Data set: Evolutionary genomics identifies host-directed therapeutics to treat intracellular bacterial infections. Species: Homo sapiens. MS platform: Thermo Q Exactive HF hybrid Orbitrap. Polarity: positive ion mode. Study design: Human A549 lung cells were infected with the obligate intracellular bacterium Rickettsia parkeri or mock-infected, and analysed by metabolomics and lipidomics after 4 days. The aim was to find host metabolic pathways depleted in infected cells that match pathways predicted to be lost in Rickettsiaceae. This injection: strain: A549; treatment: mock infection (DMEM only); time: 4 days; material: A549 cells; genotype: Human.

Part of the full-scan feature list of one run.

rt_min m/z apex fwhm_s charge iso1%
10.16 312.1776 7.3e5 6 1 12
10.17 355.0738 8.1e5 3 1 13
10.17 307.0832 4.5e5 3 2 34
10.17 779.4271 2.4e5 5 - -
10.18 68.1274 3.5e5 3 - -
10.18 230.6347 2.3e5 6 - -
10.18 733.1048 2.3e5 5 - -
10.18 303.2137 2.4e6 4 1 12
10.18 308.0909 7.5e5 6 1 12
10.18 179.0484 6.6e5 6 - -
10.18 750.0726 5.4e5 3 3 117
10.18 423.2326 5.1e5 3 2 50
10.18 455.2544 5.0e5 3 2 34
10.18 184.0657 4.8e5 4 - -
10.18 184.0635 3.8e5 8 - -
10.18 216.6318 3.7e5 4 - -
10.18 261.1920 2.6e5 5 - -
10.18 779.7008 2.4e5 2 - -
10.18 280.6736 2.3e5 3 - -
10.19 152.1106 6.7e5 5 - -
10.19 223.6271 3.2e5 3 2 23
10.21 275.2076 1.2e6 5 1 15
10.21 252.1504 4.2e5 3 2 32
10.21 206.0552 3.9e5 7 - -
10.21 180.6212 3.7e5 5 - -
10.21 360.2351 2.6e5 4 - -
10.22 74.0964 1.0e6 19 - -
10.22 487.2131 6.4e5 3 1 18
10.22 64.0159 4.5e5 12 - -
10.23 61.0398 1.5e6 23 - -
10.23 545.2753 1.3e6 3 2 52
10.23 95.0491 7.2e5 6 - -
10.23 355.0187 3.4e5 7 - -
10.24 106.0862 1.3e6 35 - -
10.24 363.8525 8.1e5 4 3 52
10.25 114.0662 1.7e6 5 - -
10.25 606.0842 6.5e5 3 1 17
10.25 74.0600 6.2e5 10 - -
10.25 184.0809 3.0e5 13 - -
10.25 100.0757 2.1e6 9 - -
10.25 380.1120 5.9e5 4 1 15
10.25 184.0657 2.9e5 5 - -
10.26 220.0815 1.6e6 3 1 11
10.27 581.0414 2.1e6 3 1 17
10.27 422.0357 1.1e6 3 1 10
10.27 95.0491 7.5e5 2 - -
10.27 603.0229 6.7e5 6 - -
10.27 744.0823 6.4e5 21 1 31
10.27 66.4507 6.2e5 3 - -
10.27 97.0284 4.4e5 3 - -
10.27 170.0576 3.4e5 16 - -
10.27 66.4518 3.2e5 3 - -
10.27 149.5144 2.7e5 3 - -
10.28 705.9394 3.7e5 6 - -
10.28 567.2936 3.1e5 3 2 52
10.28 617.8229 2.4e5 4 2 49
10.29 152.0387 3.1e5 3 - -
10.29 618.0742 2.3e5 3 - -
10.30 823.9290 6.4e5 7 - -
10.30 184.0696 6.3e5 6 - -
10.30 484.8041 2.4e5 2 - -
10.30 706.2258 4.5e5 3 - -
10.30 706.3687 3.6e5 4 - -
10.30 565.1034 3.4e5 3 2 36
10.31 823.4279 6.1e5 6 3 114
10.31 706.0827 4.5e5 4 - -
10.32 823.5950 7.3e5 8 - -
10.32 824.2625 2.6e5 3 - -
10.32 564.9359 2.3e5 4 3 100
10.32 823.2606 2.3e5 5 - -
10.35 90.0549 7.6e5 12 - -
10.35 77.0390 3.7e5 14 - -
10.35 114.0662 1.6e6 7 - -
10.35 125.9862 1.2e6 3 - -
10.36 93.0738 1.9e6 8 - -
10.36 214.0848 1.2e6 4 - -
10.36 179.0484 2.7e5 7 - -
10.37 74.0600 5.8e5 5 - -
10.37 234.1808 2.4e5 11 - -
10.37 100.0757 2.0e6 5 - -
10.38 61.0398 1.5e6 4 - -
10.38 206.0552 3.2e5 20 - -
10.40 828.2558 6.1e5 12 - -
10.40 828.5894 3.4e5 3 - -
10.40 710.0769 2.5e5 3 - -
10.40 828.4232 4.5e5 7 - -
10.42 84.9597 2.0e6 4 - -
10.42 828.0891 5.8e5 6 - -
10.42 255.9440 4.9e5 3 - -
10.43 114.0662 1.7e6 3 - -
10.43 143.9968 1.7e6 4 - -
10.43 61.0398 1.6e6 5 - -
10.43 185.0232 1.0e6 3 - -
10.43 218.9841 8.6e5 5 - -
10.43 208.0393 5.7e5 3 - -
10.43 827.9220 4.0e5 5 - -
10.43 97.9913 3.8e5 3 - -
10.43 177.9576 3.7e5 8 - -
10.43 90.5258 2.9e5 3 - -
10.43 296.9705 2.9e5 2 - -
10.43 102.0338 2.8e5 3 - -
10.43 99.5311 2.5e5 4 - -
10.43 111.0391 2.4e5 3 - -
10.44 93.0738 1.9e6 5 - -
10.44 132.1019 9.2e5 28 - -
10.45 74.0964 1.0e6 8 - -
10.47 112.1120 7.1e5 10 - -
10.51 114.0661 1.4e6 2 - -
10.52 100.0757 2.2e6 14 - -
10.52 93.0738 1.8e6 3 - -
10.52 61.0398 1.6e6 3 - -
10.52 129.1386 1.4e6 11 - -
10.56 112.1120 7.3e5 5 - -
10.57 93.0738 1.8e6 3 - -
10.58 125.9862 2.5e6 5 - -
10.59 114.0662 1.4e6 4 - -
10.59 129.1386 1.2e6 2 - -
10.60 74.0964 1.1e6 3 - -
10.60 112.1120 7.4e5 7 - -
10.60 147.1623 2.4e5 21 - -
10.60 214.0329 2.3e5 12 - -
10.62 95.0491 1.2e6 25 - -
10.62 214.1085 2.3e5 5 - -
10.63 77.0390 5.3e5 32 - -
10.65 129.1386 1.4e6 9 - -
10.67 100.0757 2.2e6 7 - -
10.68 93.0738 1.7e6 4 - -
10.68 74.0600 7.5e5 28 - -
10.68 90.0550 7.1e5 5 - -
10.68 142.9480 2.5e5 21 - -
10.69 456.6346 2.7e5 2 2 39
10.73 537.6611 5.4e5 3 2 48
10.74 125.9862 1.3e6 12 - -
10.75 61.0398 1.7e6 8 - -
10.76 106.0863 1.4e6 13 - -
10.76 114.0662 1.4e6 8 - -
10.76 214.0702 2.4e5 19 - -
10.77 90.0550 6.5e5 7 - -
10.78 599.1653 8.0e5 4 2 56
10.81 214.0799 8.9e5 11 - -
10.83 95.0491 1.4e6 9 - -
10.83 74.0964 1.1e6 10 - -
10.84 93.0738 2.0e6 14 - -
10.84 114.0662 1.2e6 5 - -
10.85 74.0964 9.6e5 2 - -
10.86 61.0398 1.8e6 5 - -
10.88 214.1459 2.6e5 6 - -
10.88 88.0757 1.7e6 37 - -
10.88 606.9196 5.5e5 18 1 19
10.88 623.9463 4.3e5 18 - -
10.92 61.0399 1.6e6 4 - -
10.92 95.0493 1.3e6 2 - -
10.92 214.0343 2.3e5 7 - -
10.92 100.0757 2.3e6 14 - -
10.92 90.0550 7.4e5 6 - -
10.93 95.0491 1.4e6 4 - -
10.94 214.1478 2.9e5 6 - -
10.95 90.0550 6.5e5 6 - -
10.95 196.1589 2.4e5 35 - -
10.97 84.0444 4.5e5 51 - -
10.98 841.7838 2.5e5 4 - -
11.01 61.0398 2.0e6 10 - -
11.01 93.0738 1.5e6 5 - -
11.01 214.1443 2.4e5 7 - -
11.03 95.0491 1.5e6 3 - -
11.04 74.0601 9.6e5 16 - -
11.05 136.0617 4.7e5 43 - -
11.07 95.0491 1.5e6 5 - -
11.07 428.0365 3.1e5 35 - -
11.08 214.0316 2.9e5 13 - -
11.12 93.0738 1.7e6 6 - -
11.15 61.0398 2.1e6 7 - -
11.15 74.0964 1.1e6 11 - -
11.15 90.0550 7.2e5 13 - -
11.15 114.0662 1.4e6 9 - -
11.16 88.0758 2.1e6 2 - -
11.16 93.0738 1.5e6 6 - -
11.19 95.0492 1.5e6 2 - -
11.19 61.0398 2.0e6 2 - -
11.21 95.0491 1.6e6 8 - -
11.21 114.0662 1.2e6 2 - -
11.22 88.0758 2.2e6 3 - -
11.22 214.1480 2.7e5 12 - -
11.23 61.0398 2.1e6 6 - -
11.25 114.0662 1.5e6 17 - -
11.26 93.0738 1.6e6 3 - -
11.26 132.1019 9.1e5 30 - -
11.26 74.0964 1.2e6 6 - -
11.26 214.0332 2.9e5 12 - -
11.30 74.0600 9.9e5 12 - -
11.31 136.0617 3.8e5 44 - -
11.31 151.0964 2.5e5 68 - -
11.31 100.0757 2.5e6 24 - -
11.31 61.0398 2.0e6 7 - -
11.31 106.0863 1.9e6 51 - -
11.31 93.0738 1.7e6 4 - -
11.32 74.0964 1.2e6 3 - -
11.32 90.0550 7.4e5 14 - -
11.37 84.0444 6.1e5 22 - -
11.37 214.0702 2.7e5 15 - -
11.39 214.0296 2.6e5 4 - -
11.41 61.0399 1.9e6 3 - -
11.41 74.0964 1.1e6 5 - -
11.42 100.0757 2.5e6 10 - -
11.42 93.0738 1.3e6 3 - -
11.43 61.0398 2.2e6 3 - -
11.47 93.0738 1.2e6 2 - -
11.47 61.0398 2.2e6 3 - -
11.47 74.0964 1.2e6 3 - -
11.49 84.0444 6.7e5 7 - -
11.49 214.0327 3.2e5 6 - -
11.50 100.0757 2.5e6 7 - -
11.51 93.0738 1.3e6 7 - -
11.54 134.0811 3.2e5 78 - -
11.55 74.0965 1.1e6 5 - -
11.56 214.1473 3.0e5 11 - -
11.58 95.0491 2.1e6 3 - -
11.59 114.0662 1.3e6 10 - -
11.60 74.0964 1.2e6 3 - -
11.60 61.0398 2.3e6 7 - -
11.61 95.0491 2.0e6 18 - -
11.62 214.0295 2.7e5 7 - -
11.65 74.0601 1.2e6 18 - -
11.65 74.0964 1.1e6 2 - -
11.65 102.0550 6.8e5 55 - -
11.65 113.9637 4.8e5 58 - -
11.69 100.0757 2.5e6 10 - -
11.69 141.9586 1.5e6 54 1 5
11.69 214.0327 3.1e5 12 - -
11.69 114.0662 1.0e6 2 - -
11.71 74.0964 1.2e6 10 - -
11.71 114.0662 1.1e6 4 - -
11.74 214.1489 3.2e5 4 - -
11.74 93.0737 1.1e6 2 - -
11.74 841.5335 3.3e5 2 2 98
11.75 61.0398 2.3e6 2 - -
11.75 106.0862 1.8e6 17 - -
11.76 74.0600 1.1e6 16 - -
11.78 841.8673 5.1e5 11 - -
11.79 841.7006 5.0e5 4 - -
11.80 841.7832 5.8e5 5 - -
11.81 842.1166 3.4e5 9 - -
11.81 70.0652 3.2e5 55 - -
11.81 100.0757 2.5e6 4 - -
11.83 74.0964 1.1e6 6 - -
11.84 214.0296 2.4e5 8 - -
11.85 114.0662 1.2e6 5 - -
11.85 93.0738 1.6e6 5 - -
11.85 90.0550 7.3e5 23 - -
11.86 841.6167 3.1e5 3 - -
11.87 61.0399 2.0e6 3 - -
11.90 114.0662 1.2e6 8 - -
11.90 100.0757 2.6e6 6 - -
11.92 95.0491 1.5e6 3 - -
11.93 61.0398 2.3e6 5 - -
11.93 90.0549 6.8e5 7 - -
11.94 93.0738 1.3e6 2 - -
11.96 95.0491 1.6e6 2 - -
11.97 93.0738 1.2e6 2 - -
11.97 74.0964 1.2e6 3 - -
11.97 842.2017 3.6e5 2 - -
11.97 841.6166 2.6e5 2 - -
12.01 93.0735 7.9e5 3 - -
12.02 100.0757 2.6e6 7 - -
12.02 74.0964 1.2e6 3 - -
